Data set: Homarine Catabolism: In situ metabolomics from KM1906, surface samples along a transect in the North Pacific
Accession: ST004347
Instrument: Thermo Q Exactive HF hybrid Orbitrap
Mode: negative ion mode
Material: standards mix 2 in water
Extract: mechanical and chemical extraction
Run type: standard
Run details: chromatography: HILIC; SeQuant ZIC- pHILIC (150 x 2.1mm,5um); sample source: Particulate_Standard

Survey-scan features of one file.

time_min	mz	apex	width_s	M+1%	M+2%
0.07	212.075	3.7e8	12	10	4
0.07	210.059	3.2e7	3	11	-
0.07	226.054	3.4e6	4	-	-
0.07	182.028	3.0e6	3	-	-
0.07	228.070	1.0e6	4	-	-
0.07	208.044	4.6e5	4	-	-
0.08	61.987	3.1e7	7	-	-
0.08	85.998	7.5e6	5	-	-
0.08	96.959	2.4e6	4	-	-
0.10	116.927	2.0e6	73	-	-
0.10	80.964	1.2e6	13	-	-
0.10	107.035	1.1e6	5	-	-
0.15	135.944	1.4e6	4	-	-
0.15	235.953	4.6e5	45	-	-
0.15	146.965	4.0e5	4	-	-
0.25	135.944	1.8e6	12	-	-
0.32	272.884	5.4e5	51	-	-
0.32	83.024	5.2e5	7	-	-
0.32	61.017	4.5e5	5	-	-
0.37	194.905	1.7e6	123	-	-
0.37	96.976	6.9e5	11	-	-
0.38	106.040	1.2e6	7	-	-
0.40	137.940	7.3e5	20	-	-
0.41	95.979	1.0e6	23	-	-
0.43	61.987	4.0e6	8	-	-
0.48	96.976	7.0e5	10	-	-
0.49	95.979	1.0e6	4	-	-
0.54	61.987	3.3e6	11	-	-
0.56	95.979	9.9e5	8	-	-
0.76	61.987	3.5e6	6	-	-
0.79	106.040	1.1e6	6	-	-
0.86	61.017	5.0e5	8	-	-
0.86	211.912	4.6e5	11	-	-
0.89	61.987	3.4e6	5	-	-
0.90	95.979	1.2e6	22	-	-
0.95	135.944	1.9e6	98	-	-
0.95	137.940	7.6e5	91	-	-
0.98	61.987	3.6e6	8	-	-
1.04	96.976	6.8e5	5	-	-
1.06	95.979	1.2e6	17	-	-
1.07	83.024	5.0e5	5	-	-
1.11	61.987	3.2e6	4	-	-
1.17	96.976	7.5e5	10	-	-
1.23	248.973	2.1e7	696	-	-
1.32	96.976	7.7e5	8	-	-
1.32	80.964	4.3e5	11	-	-
1.37	298.943	4.9e6	6	5	4
1.37	311.169	6.1e5	12	22	-
1.39	95.979	1.1e6	7	-	-
1.39	297.153	3.8e5	9	18	-
1.43	144.964	7.1e5	6	-	-
1.49	61.987	3.3e6	25	-	-
1.51	333.192	1.0e6	8	19	-
1.56	416.177	5.6e5	12	29	-
1.57	157.123	1.3e6	9	13	-
1.62	99.008	4.4e5	3	-	-
1.63	399.085	6.3e5	9	28	-
1.65	143.107	1.4e6	8	13	-
1.65	231.087	1.1e6	6	13	-
1.65	247.119	8.0e5	8	10	-
1.68	287.119	3.9e6	11	22	2
1.68	217.108	4.5e5	7	-	-
1.71	116.927	1.0e6	51	-	-
1.71	103.039	9.7e5	7	-	-
1.71	188.071	7.4e5	7	11	-
1.73	135.008	2.4e7	7	8	1
1.73	181.050	1.8e7	7	10	1
1.73	61.987	3.5e6	19	-	-
1.73	91.018	1.6e6	6	9	-
1.73	153.019	5.7e5	7	-	-
1.73	61.017	5.6e5	11	-	-
1.74	273.104	1.2e6	12	20	21
1.74	129.091	9.5e5	8	9	-
1.74	214.081	5.5e5	6	-	-
1.76	233.103	4.3e5	7	-	-
1.77	106.040	1.5e6	4	-	-
1.77	83.024	5.2e5	8	-	-
1.79	201.113	5.6e5	8	11	-
1.79	215.092	4.2e5	11	-	-
1.80	112.985	7.0e5	6	-	-
1.80	217.072	6.0e5	6	-	-
1.82	163.076	3.3e6	8	12	-
1.82	289.099	2.0e6	13	19	-
1.82	200.963	1.8e6	6	-	-
1.82	99.008	8.5e5	18	-	-
1.83	202.960	6.8e5	6	-	-
1.83	83.024	3.9e5	5	-	-
1.85	107.049	6.1e6	6	8	-
1.88	159.066	4.2e5	5	-	-
1.91	270.027	1.5e7	7	11	9
1.91	140.968	1.9e6	7	-	-
1.91	443.992	1.0e6	7	19	17
1.91	284.006	4.0e5	7	-	-
1.93	137.023	6.8e6	6	8	-
1.93	93.033	3.0e6	7	6	4
1.93	191.071	7.8e5	7	7	-
1.93	61.017	6.8e5	9	-	-
1.93	211.912	4.7e5	13	-	-
1.93	214.081	4.2e5	7	-	-
1.93	212.235	3.9e5	10	-	-
1.94	115.075	3.8e6	7	6	-
1.96	73.028	9.1e5	7	-	-
1.97	171.012	1.3e6	6	10	-
1.97	174.055	4.1e5	9	-	-
1.99	331.109	5.4e5	11	25	-
2.00	144.045	1.5e7	7	10	-
2.00	101.023	1.3e6	18	-	-
2.02	61.987	3.3e6	5	-	-
2.02	201.076	5.5e5	8	13	-
2.02	83.024	4.0e5	5	-	-
2.03	145.086	2.8e6	5	7	-
2.03	146.024	4.0e5	7	-	-
2.05	106.040	6.8e5	8	-	-
2.06	206.082	5.5e5	6	-	-
2.10	135.044	1.2e6	6	8	-
2.11	161.081	5.9e6	6	9	-
2.11	363.099	9.7e5	10	25	-
2.14	172.957	1.6e6	115	-	-
2.16	99.008	5.1e7	6	5	1
2.16	145.050	3.2e7	6	7	1
2.16	116.928	9.5e5	45	-	-
2.16	154.947	7.6e5	108	-	-
2.16	137.940	6.9e5	70	-	-
2.16	71.013	3.9e5	6	-	-
2.17	61.987	3.5e6	13	-	-
2.20	322.039	4.5e6	5	16	5
2.20	237.124	7.8e5	9	-	-
2.22	131.070	5.2e7	5	7	1
2.22	101.023	1.5e7	7	5	-
2.22	101.060	8.9e6	4	5	-
2.22	189.076	1.6e6	5	11	-
2.22	91.021	9.0e5	5	-	-
2.23	103.039	1.8e7	5	4	1
2.23	85.028	4.8e6	5	4	-
2.23	187.061	6.8e5	5	-	-
2.23	152.997	6.4e5	5	-	-
2.23	188.035	6.3e5	5	-	-
2.23	269.067	6.3e5	5	-	-
2.23	116.050	4.1e5	4	-	-
2.25	147.065	4.4e7	4	6	-
2.25	121.029	1.3e7	4	7	-
2.25	83.013	1.4e6	5	-	-
2.25	171.066	1.1e6	4	-	-
2.25	115.039	1.1e6	4	-	-
2.25	303.114	9.3e5	5	25	-
2.25	172.040	4.6e5	4	-	-
2.25	129.055	4.1e5	10	-	-
2.26	204.124	1.9e7	6	9	-
2.26	131.034	4.2e6	6	5	-
2.26	240.101	4.9e5	5	-	-
2.26	74.993	4.7e5	22	-	-
2.29	328.144	8.7e5	12	-	-
2.29	96.976	8.2e5	9	-	-
2.32	123.011	3.5e7	18	3	5
2.32	114.935	4.0e5	5	-	-
2.34	296.978	1.8e6	23	12	13
2.34	79.956	1.4e6	18	-	-
2.34	117.055	1.3e6	11	-	-
2.35	134.046	1.3e7	31	5	-
2.37	61.987	3.1e6	8	-	-
2.37	374.955	9.5e5	26	-	-
2.37	96.976	8.8e5	4	-	-
2.38	296.083	9.1e5	29	-	-
2.38	87.044	7.6e5	10	-	-
2.41	61.987	3.1e6	4	-	-
2.43	211.912	4.6e5	11	-	-
2.46	87.044	9.2e5	30	-	-
2.47	61.987	3.1e6	4	-	-
2.47	131.034	1.1e6	8	-	-
2.47	153.981	5.5e5	13	-	-
2.49	96.976	8.0e5	7	-	-
2.50	83.024	5.7e5	7	-	-
2.50	75.008	4.2e5	37	-	-
2.62	106.040	9.6e5	7	-	-
2.62	96.976	8.3e5	6	-	-
2.62	121.040	4.0e5	18	-	-
2.65	61.017	6.2e5	10	-	-
2.67	61.987	3.2e6	15	-	-
2.70	135.944	1.2e6	20	-	-
2.71	95.979	1.3e6	90	-	-
2.88	314.934	1.0e6	22	11	20
2.93	140.968	1.6e7	21	2	9
2.93	125.035	3.6e6	21	6	-
2.93	80.964	1.7e6	24	-	-
2.93	96.976	8.5e5	15	-	-
2.93	155.979	4.5e5	20	-	-
2.94	392.912	7.0e5	24	20	-
2.96	135.944	1.0e6	6	6	-
2.97	61.987	3.0e6	11	-	-
2.97	87.044	8.0e5	19	-	-
3.00	214.081	4.2e5	8	-	-
3.03	61.017	4.8e5	5	-	-
3.06	135.944	1.1e6	21	-	-
3.08	96.976	8.3e5	15	-	-
3.12	116.928	7.3e5	19	-	-
3.17	214.082	4.7e5	10	-	-
3.18	61.987	3.1e6	13	-	-
3.18	106.040	7.5e5	4	-	-
3.18	80.916	5.0e5	52	-	-
3.20	122.024	2.9e6	50	7	-
3.24	78.918	4.5e5	52	-	-
3.29	61.987	3.2e6	8	-	-
3.31	148.062	1.3e7	25	7	-
3.33	61.017	5.7e5	5	-	-
3.36	61.017	6.4e5	8	-	-
3.37	106.040	1.2e6	4	-	-
3.37	83.024	7.1e5	4	-	-
3.40	153.019	2.1e7	21	8	1
3.40	61.987	3.1e6	14	-	-
3.40	95.979	1.3e6	43	-	-
3.42	109.028	3.0e6	20	-	-
3.42	135.944	9.5e5	109	-	-
3.42	164.107	7.4e5	36	13	-
3.45	108.021	2.2e6	13	8	-
3.51	106.040	8.0e5	5	-	-
3.51	83.024	5.9e5	4	-	-
3.53	115.039	1.2e6	31	7	-
3.57	135.050	4.0e5	32	-	-
3.59	250.095	6.5e5	33	15	-
3.62	96.976	8.0e5	6	-	-
3.65	108.995	2.6e7	20	2	5
3.65	134.046	6.1e6	34	-	-
3.65	282.962	1.9e6	21	-	-
3.65	79.956	1.8e6	17	-	-
3.66	76.969	3.5e6	288	-	-
3.69	360.940	9.8e5	21	18	16
3.69	211.912	6.1e5	13	-	-
3.71	61.017	7.9e5	6	-	-
3.75	106.040	8.0e5	6	-	-
3.79	111.019	4.0e6	21	-	-
3.79	96.976	9.1e5	11	-	-
3.82	106.040	1.3e6	4	-	-
3.82	83.024	6.1e5	4	-	-
3.91	73.028	7.9e6	38	-	-
3.91	95.979	1.2e6	14	-	-
3.91	96.976	8.9e5	10	-	-
3.92	61.987	3.1e6	9	-	-
3.98	126.904	5.1e7	18	-	-
3.98	188.905	8.6e5	16	-	-
4.01	378.848	4.5e5	20	-	-
4.03	300.871	9.7e5	24	-	-
4.08	61.987	1.0e7	24	-	-
4.12	103.039	7.5e5	5	-	-
4.12	214.081	5.6e5	125	-	-
4.15	283.265	2.0e6	428	-	-
4.17	95.979	1.1e6	12	-	-
4.17	106.040	7.4e5	6	-	-
4.24	62.996	5.7e6	315	-	-
4.26	87.044	4.4e5	64	-	-
4.35	168.013	1.1e6	31	-	-
4.35	339.984	4.3e5	23	-	-
4.37	166.017	2.5e7	34	-	-
4.37	255.233	2.4e6	449	-	-
4.37	135.030	2.1e6	28	7	-
4.37	417.961	4.4e5	23	-	-
4.38	106.040	1.3e6	5	-	-
4.38	83.024	6.2e5	5	-	-
4.41	61.987	4.5e6	8	-	-
4.41	167.021	1.1e6	34	-	-
4.44	211.913	3.8e5	7	-	-
4.46	61.017	4.0e5	20	-	-
4.50	95.979	1.2e6	33	-	-
4.52	106.040	1.2e6	4	-	-
4.52	107.035	4.1e5	10	-	-
4.59	134.046	1.4e7	33	6	-
4.61	96.976	8.9e5	23	-	-
4.61	266.090	7.4e5	31	-	-
4.62	61.987	3.2e6	7	-	-
4.64	103.039	8.6e6	43	5	-
4.65	117.055	4.4e5	38	-	-
4.68	83.013	6.8e5	14	-	-
4.71	187.061	4.4e5	47	-	-
4.74	61.987	3.4e6	8	-	-
4.76	61.017	6.4e5	5	-	-
4.88	100.970	1.4e6	13	-	-
4.88	101.076	8.4e5	15	-	-
4.94	61.987	3.7e6	18	-	-
4.95	73.028	1.9e6	5	-	-
4.95	101.078	6.2e5	15	-	-
4.99	76.969	3.2e6	6	-	-
5.02	103.028	2.4e6	5	-	-
5.02	73.028	1.9e6	4	-	-
5.09	76.969	3.6e6	6	-	-
5.09	106.040	1.0e6	4	-	-
5.11	249.977	5.3e5	327	-	-
5.14	76.969	3.3e6	17	-	-
5.14	73.028	2.5e6	8	-	-
5.15	61.987	3.6e6	8	-	-
5.15	214.082	5.5e5	45	-	-
5.15	100.761	4.0e5	15	-	-
5.18	100.039	8.4e5	20	-	-
5.20	83.013	2.3e6	25	-	-
5.20	232.925	4.2e5	14	-	-
5.21	101.043	6.9e5	13	-	-
5.24	61.987	3.6e6	7	-	-
5.24	103.028	3.2e6	20	-	-
5.26	106.040	3.8e6	4	-	-
5.26	73.028	2.9e6	10	-	-
5.26	83.024	1.2e6	5	-	-
5.29	101.004	7.5e5	45	-	-
5.30	100.039	1.1e6	38	-	-
5.35	101.042	7.4e5	23	-	-
5.35	154.947	7.0e5	97	-	-
5.35	256.237	5.0e5	274	-	-
5.39	61.987	3.8e6	15	-	-
5.41	235.954	4.0e5	39	-	-
5.42	101.023	4.9e8	70	4	-
5.42	76.969	3.2e6	7	-	-
5.44	100.761	4.7e5	20	-	-
5.44	61.017	4.5e5	4	-	-
5.50	101.042	7.9e5	20	-	-
5.51	62.996	5.1e6	15	-	-
5.51	103.028	3.4e6	20	-	-
5.51	71.013	4.2e5	57	-	-
5.56	117.018	3.9e5	97	-	-
5.57	101.287	5.3e5	26	-	-
5.60	100.970	1.8e6	5	-	-
5.62	103.028	2.9e6	8	-	-
5.62	106.040	1.2e6	4	-	-
5.68	61.987	3.7e6	7	-	-
5.71	76.969	3.2e6	13	-	-
5.71	284.268	4.9e5	386	-	-
5.72	61.987	3.8e6	12	-	-
5.72	124.051	8.7e5	35	-	-
5.72	214.081	5.0e5	21	-	-
5.77	306.058	1.1e6	33	-	-
5.78	101.076	1.3e6	5	-	-
5.80	101.042	6.1e5	23	-	-
5.81	76.969	3.3e6	5	-	-
5.81	116.928	8.7e5	154	-	-
5.84	111.019	5.2e6	33	7	-
5.86	281.036	4.2e5	33	-	-
5.92	73.028	1.8e6	23	-	-
5.93	61.987	3.3e6	4	-	-
5.93	243.062	2.4e6	33	12	-
5.93	279.039	1.2e6	31	-	-
5.95	101.076	1.1e6	12	-	-
5.95	61.017	6.0e5	19	-	-
5.95	572.115	4.0e5	16	-	-
5.95	101.043	3.9e5	7	-	-
5.96	100.970	1.9e6	9	-	-
5.98	61.987	3.4e6	14	-	-
5.98	101.078	9.7e5	7	-	-
5.98	211.912	4.9e5	9	-	-
5.99	96.976	9.5e5	77	-	-
5.99	61.018	6.5e5	9	-	-
6.01	83.024	4.6e5	14	-	-
6.01	101.005	3.9e5	8	-	-
6.08	126.986	4.4e5	4	-	-
6.12	135.030	2.3e6	7	-	-
6.12	135.944	6.3e5	281	-	-
6.18	369.061	1.2e6	16	15	-
6.21	106.040	1.3e6	5	-	-
6.24	172.007	4.4e6	28	7	5
6.24	96.976	7.7e5	12	-	-
6.25	122.024	9.9e5	108	10	-
6.28	157.015	6.1e5	40	-	-
6.30	329.050	7.4e5	37	-	-
6.31	79.956	7.8e5	31	-	-
6.33	61.987	3.0e6	9	-	-
6.37	328.046	6.3e6	41	-	-
6.37	135.030	3.6e6	31	7	-
6.39	418.103	8.4e5	32	-	-
6.39	61.017	6.6e5	10	-	-
6.39	89.023	4.0e5	43	-	-
6.40	101.076	4.6e5	11	-	-
6.40	211.911	4.4e5	5	-	-
6.42	61.987	2.8e6	5	-	-
6.43	124.990	2.9e7	33	2	5
6.43	376.934	7.2e5	33	-	-
6.45	298.957	1.2e6	33	-	-
6.46	83.024	5.0e5	10	-	-
6.49	96.976	9.3e5	18	-	-
6.49	106.980	6.0e5	28	-	-
6.51	61.987	2.8e6	5	-	-
6.51	214.081	5.0e5	12	-	-
6.57	105.043	6.0e5	32	-	-
6.61	106.040	3.4e6	5	-	-
6.61	83.024	8.7e5	6	-	-
6.61	107.035	5.6e5	7	-	-
6.61	109.040	5.1e5	7	-	-
6.61	82.040	4.3e5	4	-	-
6.64	102.027	2.2e6	21	-	-
6.67	103.039	8.3e7	32	5	-
6.67	85.028	3.9e6	32	6	-
6.67	96.976	8.9e5	11	-	-
6.70	61.987	3.3e6	14	-	-
6.75	137.024	5.3e6	29	9	-
6.75	93.033	2.1e6	30	-	-
6.82	466.069	6.9e5	22	-	-
6.84	116.928	8.9e5	23	-	-
6.87	292.104	3.7e6	36	13	-
6.88	106.040	6.3e5	4	-	-
6.88	142.050	4.3e5	34	-	-
7.00	110.035	6.4e5	13	-	-
7.02	78.918	3.6e6	25	-	-
7.02	330.862	5.6e5	27	20	104
7.03	372.030	5.2e5	20	15	99
7.09	80.916	4.3e6	26	-	-
7.11	166.054	1.8e6	600	-	-
